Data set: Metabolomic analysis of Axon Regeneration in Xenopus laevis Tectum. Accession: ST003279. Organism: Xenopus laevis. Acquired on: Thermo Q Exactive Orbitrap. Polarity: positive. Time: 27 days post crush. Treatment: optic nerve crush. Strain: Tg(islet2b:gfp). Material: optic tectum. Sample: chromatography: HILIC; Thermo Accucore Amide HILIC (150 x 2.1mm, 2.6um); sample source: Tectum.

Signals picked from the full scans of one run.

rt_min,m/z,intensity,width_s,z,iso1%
14.28,75.1002,7.2e5,4,-,-
14.28,118.1225,6.7e5,4,-,-
14.28,125.1071,6.5e5,4,-,-
14.28,203.1747,6.2e5,4,1,12
14.28,87.1001,6.1e5,4,-,-
14.28,153.1381,6.0e5,4,1,9
14.28,132.1015,5.9e5,4,-,-
14.28,313.1972,5.9e5,4,1,15
14.28,277.1130,5.1e5,4,1,15
14.28,346.3090,5.1e5,4,1,19
14.28,261.1299,4.9e5,4,-,-
14.28,305.1558,4.7e5,4,-,-
14.28,95.0606,4.6e5,4,-,-
14.28,312.2884,4.5e5,4,1,21
14.28,337.1450,4.5e5,4,-,-
14.28,87.0920,4.5e5,4,-,-
14.28,597.3377,4.4e5,4,1,31
14.28,641.3636,4.1e5,4,1,33
14.28,255.1557,4.0e5,4,-,-
14.28,103.0948,3.8e5,4,-,-
14.28,139.1225,3.7e5,4,-,-
14.28,100.1122,3.7e5,4,-,-
14.28,116.1069,3.6e5,4,-,-
14.28,121.0161,3.5e5,4,-,-
14.28,493.3117,3.5e5,4,1,40
14.28,553.3115,3.4e5,4,-,-
14.28,280.2987,3.4e5,4,1,11
14.28,318.2779,3.3e5,4,-,-
14.28,215.1246,3.2e5,4,-,-
14.28,270.2780,3.2e5,4,1,21
14.28,130.1587,3.2e5,4,-,-
14.28,144.9817,3.2e5,4,-,-
14.28,330.3141,3.1e5,4,-,-
14.28,155.1439,3.1e5,4,-,-
14.28,349.1819,3.0e5,4,-,-
14.28,685.3902,2.9e5,4,-,-
14.28,576.4083,2.8e5,4,1,34
14.28,226.9506,2.8e5,4,-,-
14.28,532.3822,2.8e5,4,1,24
14.28,331.2077,2.7e5,4,-,-
14.28,318.2910,2.6e5,4,1,21
14.28,409.1819,2.6e5,4,-,-
14.28,119.1177,2.6e5,4,-,-
14.28,196.2053,2.5e5,4,-,-
14.28,141.1381,2.5e5,4,-,-
14.28,620.4345,2.5e5,4,1,40
14.28,537.3378,2.5e5,4,-,-
14.28,509.2857,2.4e5,4,-,-
14.28,81.9882,2.4e5,4,-,-
14.28,314.3039,2.3e5,4,-,-
14.28,302.2830,2.3e5,4,-,-
14.28,625.3898,2.3e5,4,-,-
14.28,97.0762,2.3e5,4,-,-
14.28,365.1560,2.2e5,4,-,-
14.28,115.1229,2.1e5,4,-,-
14.28,114.1276,2.0e5,4,-,-
14.28,158.1534,2.0e5,4,-,-
14.28,81.0451,2.0e5,4,-,-
14.28,393.2078,2.0e5,4,-,-
14.28,342.3353,2.0e5,4,1,36
14.28,581.3637,2.0e5,4,1,37
14.28,449.2855,2.0e5,4,-,-
14.28,664.4604,1.9e5,4,1,41
14.28,228.2678,1.9e5,4,-,-
14.28,172.1690,1.9e5,4,-,-
14.28,371.0908,1.9e5,4,-,-
14.28,279.0828,1.8e5,4,-,-
14.28,321.1298,1.8e5,4,-,-
14.28,729.4156,1.8e5,4,-,-
14.28,254.2832,1.8e5,4,-,-
14.28,326.3768,1.8e5,4,-,-
14.28,182.1897,1.8e5,4,1,2
14.28,348.3247,1.7e5,4,-,-
14.28,186.1846,1.7e5,4,-,-
14.28,118.0861,1.7e5,4,-,-
14.28,294.2780,1.7e5,4,-,-
14.28,200.2002,1.7e5,4,-,-
14.28,127.1227,1.6e5,4,-,-
14.28,344.2266,1.6e5,4,-,-
14.28,146.9798,1.6e5,4,-,-
14.28,193.1329,1.5e5,4,-,-
14.28,708.4865,1.5e5,4,-,-
14.28,488.3560,1.5e5,4,-,-
14.28,101.1075,1.5e5,4,-,-
14.28,374.3402,1.5e5,4,-,-
14.28,308.2419,1.5e5,4,1,30
14.28,453.2077,1.5e5,4,-,-
14.28,84.0641,1.4e5,7,-,-
14.37,95.0605,1.2e6,3,-,-
14.37,296.2935,1.1e6,4,1,19
14.37,263.0878,1.1e6,4,1,19
14.37,353.1438,1.0e6,4,1,25
14.37,125.1070,1.0e6,4,1,7
14.37,118.1225,9.8e5,4,1,6
14.37,217.1038,9.4e5,4,1,8
14.37,100.1122,9.4e5,3,-,-
14.37,132.1015,9.2e5,4,1,7
14.37,360.3608,9.0e5,4,1,27
14.37,324.1498,8.9e5,4,1,28
14.37,104.1088,8.6e5,5,-,-
14.37,203.1747,8.0e5,4,1,10
14.37,313.1971,8.0e5,4,1,14
14.37,103.0948,7.2e5,3,-,-
14.37,97.0762,6.9e5,3,-,-
14.37,312.2883,6.6e5,4,1,24
14.37,106.0457,6.6e5,3,-,-
14.37,116.1068,6.4e5,4,-,-
14.37,153.1381,6.3e5,4,-,-
14.37,130.1587,6.1e5,4,1,10
14.37,89.1157,5.9e5,3,-,-
14.37,305.1557,5.7e5,4,-,-
14.37,277.1129,5.5e5,4,1,18
14.37,346.3089,5.4e5,4,1,24
14.37,261.1298,5.1e5,4,-,-
14.37,280.2987,4.9e5,4,1,18
14.37,139.1225,4.7e5,4,-,-
14.37,597.3375,4.7e5,4,1,33
14.37,81.0451,4.5e5,3,-,-
14.37,553.3113,4.4e5,4,1,29
14.37,101.1074,4.3e5,3,-,-
14.37,123.0788,4.3e5,3,-,-
14.37,337.1449,4.3e5,4,-,-
14.37,331.2076,4.2e5,4,-,-
14.37,196.2052,4.2e5,4,1,9
14.37,270.2780,3.9e5,4,1,20
14.37,314.3039,3.9e5,4,-,-
14.37,537.3376,3.8e5,4,1,35
14.37,94.0653,3.8e5,3,-,-
14.37,215.1246,3.8e5,4,1,11
14.37,255.1556,3.7e5,4,-,-
14.37,349.1817,3.7e5,4,-,-
14.37,493.3114,3.6e5,4,-,-
14.37,620.4343,3.5e5,4,1,32
14.37,318.2778,3.5e5,4,1,23
14.37,342.3352,3.5e5,4,-,-
14.37,365.1556,3.5e5,4,-,-
14.37,155.1439,3.4e5,4,-,-
14.37,119.1177,3.4e5,4,-,-
14.37,641.3634,3.4e5,4,1,41
14.37,532.3821,3.2e5,4,1,29
14.37,685.3895,3.2e5,4,1,36
14.37,108.0807,3.1e5,3,-,-
14.37,318.2909,3.0e5,4,-,-
14.37,302.2829,2.9e5,4,-,-
14.37,158.1534,2.9e5,4,-,-
14.37,144.9817,2.9e5,6,-,-
14.37,141.1381,2.9e5,4,-,-
14.37,576.4083,2.9e5,4,1,35
14.37,581.3635,2.8e5,3,1,23
14.37,509.2853,2.7e5,3,1,24
14.37,226.9505,2.7e5,4,-,-
14.37,664.4604,2.7e5,4,1,34
14.37,254.2832,2.7e5,4,-,-
14.37,182.1897,2.7e5,4,-,-
14.37,81.9882,2.7e5,3,-,-
14.37,330.3141,2.6e5,4,1,34
14.37,321.1296,2.5e5,4,1,21
14.37,409.1817,2.5e5,4,-,-
14.37,453.2077,2.5e5,4,-,-
14.37,186.1845,2.4e5,4,-,-
14.37,104.1097,2.4e5,5,-,-
14.37,127.1227,2.4e5,4,-,-
14.37,202.1794,2.3e5,4,-,-
14.37,344.2264,2.3e5,4,-,-
14.37,279.0828,2.3e5,4,-,-
14.37,228.2677,2.3e5,4,-,-
14.37,294.2779,2.2e5,4,-,-
14.37,106.0863,2.2e5,3,-,-
14.37,74.0717,2.1e5,3,-,-
14.37,625.3896,2.0e5,4,-,-
14.37,393.2077,2.0e5,4,-,-
14.37,193.1329,2.0e5,4,-,-
14.37,308.2418,2.0e5,4,-,-
14.37,296.2420,1.9e5,4,-,-
14.37,272.2935,1.9e5,4,-,-
14.37,126.1274,1.9e5,4,-,-
14.37,116.1432,1.9e5,3,-,-
14.37,172.1689,1.9e5,4,-,-
14.37,144.1378,1.8e5,4,-,-
14.37,222.1690,1.8e5,4,-,-
14.37,233.2003,1.8e5,4,-,-
14.37,488.3561,1.8e5,4,1,34
14.37,121.0160,1.8e5,4,-,-
14.37,228.2313,1.7e5,4,-,-
14.37,200.2001,1.7e5,4,-,-
14.37,240.1796,1.7e5,5,-,-
14.37,90.0916,1.7e5,4,-,-
14.37,348.3246,1.7e5,4,-,-
14.37,106.0651,1.7e5,4,-,-
14.37,729.4154,1.7e5,3,1,57
14.37,336.2729,1.6e5,4,-,-
14.37,277.1037,1.6e5,4,-,-
14.37,449.2855,1.6e5,4,-,-
14.37,328.3195,1.6e5,4,-,-
14.37,374.3401,1.5e5,4,-,-
14.37,122.0962,1.5e5,4,-,-
14.37,88.0759,1.5e5,4,-,-
14.37,146.9798,1.5e5,6,-,-
14.37,371.0907,1.5e5,4,-,-
14.37,708.4862,1.5e5,4,1,47
14.37,214.2157,1.5e5,4,-,-
14.37,368.4235,1.5e5,4,-,-
14.48,203.1748,1.2e6,4,-,-
14.48,97.0762,1.0e6,4,-,-
14.48,153.1382,9.8e5,4,-,-
14.48,313.1973,9.6e5,4,1,14
14.48,144.9817,9.3e5,4,-,-
14.48,312.2885,9.2e5,4,-,-
14.48,100.1122,9.1e5,4,-,-
14.48,130.1588,8.8e5,4,1,9
14.48,139.1226,8.4e5,4,-,-
14.48,95.0606,8.2e5,4,-,-
14.48,305.1559,7.9e5,4,-,-
14.48,116.1069,7.3e5,4,-,-
14.48,103.0948,7.2e5,4,-,-
14.48,261.1299,7.1e5,4,1,15
14.48,346.3092,7.1e5,4,1,22
14.48,277.1130,7.0e5,4,-,-
14.48,196.2053,6.4e5,4,-,-
14.48,215.1247,6.0e5,4,-,-
14.48,597.3378,6.0e5,4,1,32
14.48,81.0451,5.8e5,4,-,-
14.48,337.1451,5.7e5,4,-,-
14.48,280.2989,5.7e5,5,1,17
14.48,270.2781,5.7e5,4,-,-
14.48,123.0789,5.5e5,4,-,-
14.48,141.1382,5.4e5,4,-,-
14.48,119.1178,5.3e5,4,-,-
14.48,318.2780,5.3e5,4,-,-
14.48,641.3640,5.3e5,4,1,27
14.48,620.4348,5.0e5,4,-,-
14.48,146.9798,5.0e5,4,-,-
14.48,532.3824,4.9e5,4,1,31
14.48,155.1440,4.9e5,4,-,-
14.48,255.1557,4.9e5,5,1,15
14.48,576.4086,4.9e5,4,1,26
14.48,314.3041,4.8e5,4,1,21
14.48,553.3118,4.8e5,4,1,35
14.48,318.2910,4.7e5,6,-,-
14.48,330.3142,4.6e5,4,-,-
14.48,240.1797,4.5e5,4,-,-
14.48,342.3354,4.5e5,4,-,-
14.48,193.1330,4.5e5,4,-,-
14.48,331.2078,4.3e5,4,1,21
14.48,254.2833,4.3e5,6,-,-
14.48,365.1559,4.3e5,4,-,-
14.48,168.1571,4.1e5,4,-,-
14.48,158.1535,4.0e5,4,-,-
14.48,182.1898,3.9e5,4,-,-
14.48,279.0829,3.9e5,4,-,-
14.48,685.3901,3.9e5,4,1,49
14.48,664.4607,3.7e5,4,1,26
14.48,409.1818,3.6e5,4,-,-
14.48,228.2678,3.6e5,4,-,-
14.48,226.9506,3.5e5,4,-,-
14.48,321.1298,3.4e5,4,1,28
14.48,493.3118,3.4e5,4,-,-
14.48,344.2267,3.4e5,4,-,-
14.48,537.3381,3.4e5,4,-,-
14.48,172.1690,3.4e5,6,-,-
14.48,186.1846,3.3e5,5,-,-
14.48,349.1820,3.3e5,4,-,-
14.48,127.1227,3.2e5,4,-,-
14.48,509.2858,3.2e5,6,1,22
14.48,729.4161,3.2e5,6,-,-
14.48,94.0654,3.1e5,7,-,-
14.48,449.2858,3.1e5,4,-,-
14.48,302.2832,3.1e5,6,-,-
14.48,81.9882,3.1e5,4,-,-
14.48,294.2782,3.1e5,4,-,-
14.48,371.0908,3.0e5,6,-,-
14.48,74.0718,3.0e5,6,-,-
14.48,233.2004,2.9e5,6,-,-
14.48,581.3640,2.9e5,4,-,-
14.48,144.1379,2.9e5,4,-,-
14.48,228.2314,2.8e5,6,-,-
14.48,389.1762,2.8e5,6,-,-
14.48,118.0862,2.8e5,4,-,-
14.48,453.2079,2.8e5,4,-,-
14.48,336.2731,2.8e5,6,-,-
14.48,708.4865,2.7e5,4,-,-
14.48,101.1075,2.7e5,6,-,-
14.48,122.0962,2.7e5,4,-,-
14.48,296.2421,2.6e5,4,-,-
14.48,393.2080,2.6e5,4,-,-
14.48,625.3900,2.6e5,4,-,-
14.48,233.0778,2.5e5,4,-,-
14.48,308.2419,2.5e5,4,-,-
14.48,200.2002,2.5e5,5,-,-
14.48,222.1693,2.5e5,4,-,-
14.48,272.2936,2.5e5,6,-,-
14.48,202.1795,2.4e5,4,-,-
14.48,242.2469,2.4e5,6,-,-
14.48,326.3768,2.4e5,4,-,-
14.48,488.3565,2.4e5,6,-,-
14.48,270.3145,2.4e5,4,-,-
14.48,214.2158,2.4e5,4,-,-
14.48,108.0808,2.3e5,6,-,-
14.48,132.0029,2.3e5,6,-,-
14.48,388.2526,2.3e5,4,-,-
14.48,773.4424,2.2e5,4,-,-
14.48,320.2936,2.2e5,6,-,-
14.48,348.3248,2.2e5,6,-,-
14.48,387.0857,2.2e5,6,-,-
14.48,391.1920,2.2e5,4,-,-
14.48,116.1433,2.2e5,5,-,-
14.48,328.3197,2.1e5,6,-,-
14.48,368.4239,2.1e5,4,-,-
14.48,205.1904,2.1e5,6,-,-
14.48,250.2005,2.1e5,4,-,-
14.48,374.3404,2.0e5,6,-,-
14.48,212.1484,2.0e5,4,-,-
14.48,277.1039,2.0e5,4,-,-
14.48,242.2832,1.9e5,6,-,-
14.48,432.2788,1.9e5,6,-,-
14.48,169.1694,1.9e5,4,-,-
14.48,90.0916,1.8e5,7,-,-
14.48,106.0652,1.8e5,7,-,-
14.48,188.1639,1.8e5,8,-,-
14.48,120.0806,1.7e5,5,-,-
14.48,669.4164,1.7e5,4,-,-
14.48,251.1845,1.6e5,4,-,-
14.48,169.1596,1.6e5,6,-,-
14.48,268.2109,1.6e5,6,-,-
14.48,342.1005,1.6e5,6,-,-
14.48,121.0161,1.6e5,4,-,-
14.48,169.1330,1.6e5,8,-,-
14.48,141.1019,1.6e5,6,-,-
14.48,405.0518,1.6e5,6,-,-
14.48,328.2316,1.5e5,7,-,-
14.48,117.1021,1.5e5,5,-,-
14.48,268.2624,1.5e5,6,-,-
14.55,332.3298,1.2e6,4,1,23
14.55,105.1104,1.1e6,4,-,-
14.55,352.1811,9.7e5,4,-,-
14.55,279.0923,9.6e5,4,-,-
14.55,111.0917,9.4e5,4,-,-
14.55,282.3144,9.4e5,4,1,21
14.55,167.1537,9.3e5,4,1,10
14.55,304.2987,8.6e5,4,1,22
14.55,83.0607,8.2e5,4,-,-
14.55,79.9901,6.7e5,4,-,-
14.55,273.1661,6.2e5,4,-,-
14.55,256.2989,6.1e5,4,1,22
14.55,102.1278,6.0e5,4,1,7
14.55,300.3249,5.8e5,4,1,21
14.55,146.1171,5.4e5,4,1,6
14.55,324.1499,5.4e5,4,1,19
14.55,203.1748,4.0e5,4,-,-
14.55,125.1071,3.8e5,4,-,-
14.55,296.2936,3.8e5,4,1,25
14.55,217.1039,3.7e5,4,-,-
14.55,263.0879,3.5e5,4,-,-
14.55,118.1225,3.3e5,4,-,-
14.55,132.1016,3.3e5,4,-,-
14.55,360.3610,3.2e5,4,1,32
14.55,353.1439,3.1e5,4,-,-
14.55,144.9817,3.0e5,4,1,4
14.55,313.1973,2.6e5,4,-,-
14.55,130.1587,2.5e5,4,-,-
14.55,97.0762,2.4e5,4,-,-
14.55,153.1381,2.4e5,4,-,-
14.55,312.2884,2.1e5,4,1,23
14.55,261.1299,2.1e5,4,-,-
14.55,255.1557,1.9e5,4,-,-
14.55,305.1559,1.8e5,4,-,-
14.55,116.1069,1.8e5,4,-,-
14.55,100.1122,1.8e5,4,-,-
14.55,346.3091,1.7e5,4,-,-
14.55,196.2053,1.7e5,4,-,-
14.55,119.1177,1.6e5,4,-,-
14.55,277.1130,1.5e5,4,-,-
14.55,123.0789,1.5e5,4,-,-
14.62,332.3297,1.0e6,4,1,25
14.62,105.0423,9.4e5,4,-,-
14.62,304.2986,7.1e5,3,1,23
14.62,167.1537,6.4e5,3,-,-
14.62,273.1661,5.4e5,4,1,16
14.62,256.2988,5.2e5,4,1,19
14.62,217.1039,3.8e5,4,1,8
14.62,353.1439,2.9e5,4,1,29
14.62,296.2936,2.8e5,3,-,-
14.62,360.3609,2.6e5,4,1,25
14.62,313.1972,2.6e5,4,-,-
14.62,118.1225,2.3e5,3,-,-
14.62,215.1246,2.3e5,3,-,-
14.62,261.1298,1.9e5,3,-,-
14.62,305.1558,1.8e5,3,-,-
14.62,312.2884,1.8e5,4,-,-
14.62,337.1450,1.8e5,3,-,-
14.62,255.1557,1.7e5,3,-,-
14.62,283.3177,1.6e5,4,-,-
14.69,273.1661,1.1e6,7,1,13
14.69,132.1015,7.5e5,7,1,7
14.69,353.1439,7.0e5,7,1,30
14.69,217.1039,6.7e5,7,1,8
14.69,125.1071,6.6e5,4,1,10
14.69,313.1972,4.5e5,7,1,15
14.69,153.1381,4.3e5,7,-,-
14.69,312.2884,4.1e5,7,-,-
